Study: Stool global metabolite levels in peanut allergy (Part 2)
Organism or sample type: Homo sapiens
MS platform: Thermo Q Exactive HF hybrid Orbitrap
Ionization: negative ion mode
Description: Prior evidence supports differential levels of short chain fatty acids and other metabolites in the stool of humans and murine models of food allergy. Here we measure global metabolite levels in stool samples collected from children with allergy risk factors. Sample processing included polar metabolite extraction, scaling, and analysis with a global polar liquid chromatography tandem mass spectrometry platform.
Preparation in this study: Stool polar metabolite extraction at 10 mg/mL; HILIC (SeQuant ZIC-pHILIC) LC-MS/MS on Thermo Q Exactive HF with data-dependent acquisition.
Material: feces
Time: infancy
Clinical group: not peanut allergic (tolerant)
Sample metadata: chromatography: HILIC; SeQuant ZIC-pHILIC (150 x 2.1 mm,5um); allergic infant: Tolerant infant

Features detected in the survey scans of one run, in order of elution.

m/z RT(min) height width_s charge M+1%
116.9350 27.64 9.9e4 8 - -
198.9554 27.64 5.0e4 14 - -
166.9358 27.64 4.5e4 19 - -
96.0014 27.64 4.5e4 19 - -
240.8570 27.64 4.3e4 15 - -
91.0366 27.64 4.2e4 48 - -
156.9389 27.64 3.8e4 38 - -
320.8433 27.66 2.2e5 27 - -
116.9813 27.66 1.8e5 5 - -
200.9413 27.66 1.8e5 39 - -
177.9308 27.66 1.8e5 22 - -
338.8152 27.66 1.6e5 20 - -
254.8627 27.66 1.0e5 28 - -
358.7992 27.66 8.6e4 27 - -
244.9315 27.66 7.2e4 39 - -
159.9649 27.66 5.2e4 26 - -
101.0235 27.66 5.0e4 78 - -
183.9646 27.66 4.3e4 32 - -
172.9165 27.68 2.5e5 40 - -
242.8948 27.68 1.6e5 23 - -
100.9636 27.68 1.0e5 26 - -
254.8715 27.68 9.9e4 20 - -
161.9440 27.68 6.9e4 41 - -
536.7299 27.68 5.1e4 17 1 14
278.8516 27.68 4.6e4 26 - -
498.7737 27.68 4.1e4 20 - -
182.9098 27.70 8.8e4 23 - -
382.8437 27.70 6.7e4 29 - -
93.0178 27.70 5.0e4 17 - -
322.8416 27.70 4.9e4 25 - -
294.8254 27.70 4.8e4 18 - -
135.0444 27.70 4.0e4 24 - -
119.0008 27.72 1.7e5 27 - -
360.8618 27.72 1.5e5 20 - -
282.8876 27.72 1.4e5 29 - -
222.8849 27.72 1.3e5 28 - -
374.7729 27.72 9.6e4 22 - -
129.0549 27.72 6.1e4 34 - -
139.9453 27.72 6.0e4 12 - -
198.9564 27.72 4.8e4 7 - -
198.8554 27.72 4.2e4 12 - -
362.8601 27.72 4.1e4 19 - -
216.9154 27.74 3.8e5 22 - -
398.8177 27.74 2.2e5 20 - -
436.7736 27.74 2.0e5 22 - -
276.8535 27.74 1.8e5 25 - -
292.8275 27.74 1.6e5 22 - -
199.9081 27.74 8.2e4 23 - -
420.7998 27.74 8.1e4 32 - -
438.7717 27.74 7.5e4 17 - -
400.8154 27.74 6.9e4 17 - -
74.9666 27.74 6.5e4 7 - -
174.9854 27.74 5.7e4 55 - -
198.8535 27.74 5.1e4 18 - -
218.9137 27.74 4.7e4 22 - -
474.7297 27.74 4.6e4 17 - -
116.9356 27.76 1.7e5 12 - -
144.9538 27.76 1.7e5 29 - -
89.0382 27.76 7.2e4 9 - -
123.9797 27.76 5.9e4 16 - -
194.9487 27.76 3.9e4 31 - -
115.0755 27.78 9.6e4 29 - -
198.9549 27.78 4.3e4 10 - -
116.9809 27.81 1.3e5 25 - -
140.9782 27.81 9.0e4 9 - -
117.9539 27.81 5.2e4 19 - -
116.9815 27.83 1.6e5 13 - -
121.0287 27.83 1.5e5 110 - -
117.9621 27.83 6.7e4 11 - -
123.9799 27.83 6.6e4 11 - -
140.0047 27.83 5.7e4 12 - -
134.9604 27.83 5.3e4 16 - -
115.0393 27.83 5.2e4 16 - -
128.0346 27.83 4.2e4 17 - -
118.9628 27.83 4.1e4 9 - -
92.0334 27.83 4.1e4 13 - -
120.9715 27.83 4.0e4 22 - -
160.9851 27.85 1.6e5 10 - -
89.0386 27.85 9.9e4 16 - -
165.0550 27.85 4.6e4 61 - -
98.0236 27.85 4.3e4 11 - -
74.9667 27.87 5.3e4 10 - -
161.9568 27.87 3.9e4 26 - -
89.0079 27.89 8.8e4 13 - -
96.9763 27.89 4.7e4 37 - -
176.0711 27.89 3.9e4 55 - -
91.0052 27.91 3.9e4 41 - -
160.9859 27.93 1.1e5 9 - -
160.9127 27.93 8.0e4 9 - -
100.9647 27.93 6.2e4 7 - -
129.0546 27.95 4.4e4 15 - -
171.1384 28.05 7.6e4 65 - -
97.9829 28.05 4.6e4 8 - -
93.0179 28.05 4.4e4 16 - -
117.9540 28.05 4.4e4 14 - -
89.0382 28.12 8.4e4 16 - -
95.9791 28.12 6.1e4 88 - -
120.9713 28.16 3.9e4 9 - -
118.9568 28.18 9.5e4 5 - -
89.0080 28.18 8.4e4 18 - -
89.0382 28.23 7.0e4 5 - -
204.9128 28.25 2.2e5 32 - -
116.0708 28.25 1.3e5 141 - -
129.0550 28.27 5.9e4 75 - -
92.0333 28.29 4.8e4 67 - -
115.0393 28.29 4.1e4 19 - -
89.0083 28.31 8.3e4 11 - -
93.0178 28.31 4.6e4 21 - -
111.0192 28.31 3.8e4 12 - -
89.0388 28.33 6.1e4 8 - -
244.9055 28.38 5.8e4 33 - -
310.8775 28.38 4.6e4 32 - -
91.0389 28.40 7.7e4 42 - -
89.0384 28.45 7.5e4 6 - -
129.0551 28.45 4.7e4 7 - -
93.0179 28.47 4.6e4 27 - -
128.0346 28.47 3.9e4 11 - -
89.0385 28.54 7.8e4 7 - -
89.0080 28.60 7.9e4 8 - -
91.0388 28.63 7.6e4 29 - -
89.0385 28.65 7.8e4 5 - -
89.0085 28.67 6.2e4 5 - -
121.0287 28.71 1.4e5 15 - -
89.0081 28.76 7.9e4 17 - -
92.0206 28.76 7.7e4 90 - -
89.0078 28.78 4.8e4 7 - -
101.0234 28.80 3.9e4 21 - -
89.0389 28.85 7.2e4 9 - -
92.0334 28.87 4.4e4 35 - -
93.0179 28.89 4.8e4 22 - -
89.0384 29.00 7.9e4 12 - -
160.9488 29.04 3.8e4 22 - -
89.0085 29.06 8.2e4 9 - -
101.0234 29.06 4.3e4 45 - -
91.0388 29.17 9.4e4 18 - -
89.0385 29.26 8.4e4 7 - -
121.0287 29.30 1.6e5 39 1 5
120.9715 29.30 4.2e4 23 - -
129.0550 29.32 4.9e4 21 - -
89.0382 29.37 7.4e4 4 - -
93.0178 29.45 4.3e4 33 - -
120.9715 29.50 4.0e4 8 - -
91.0388 29.52 8.2e4 11 - -
95.9791 29.52 6.1e4 15 - -
87.0077 29.59 6.2e4 126 - -
89.0385 29.61 8.7e4 17 - -
120.9715 29.61 4.3e4 15 - -
89.0079 29.72 7.7e4 20 - -
89.0388 29.81 8.0e4 8 - -
89.0078 29.88 7.2e4 7 - -
91.0388 29.90 8.7e4 24 - -
89.0384 29.90 8.3e4 8 - -
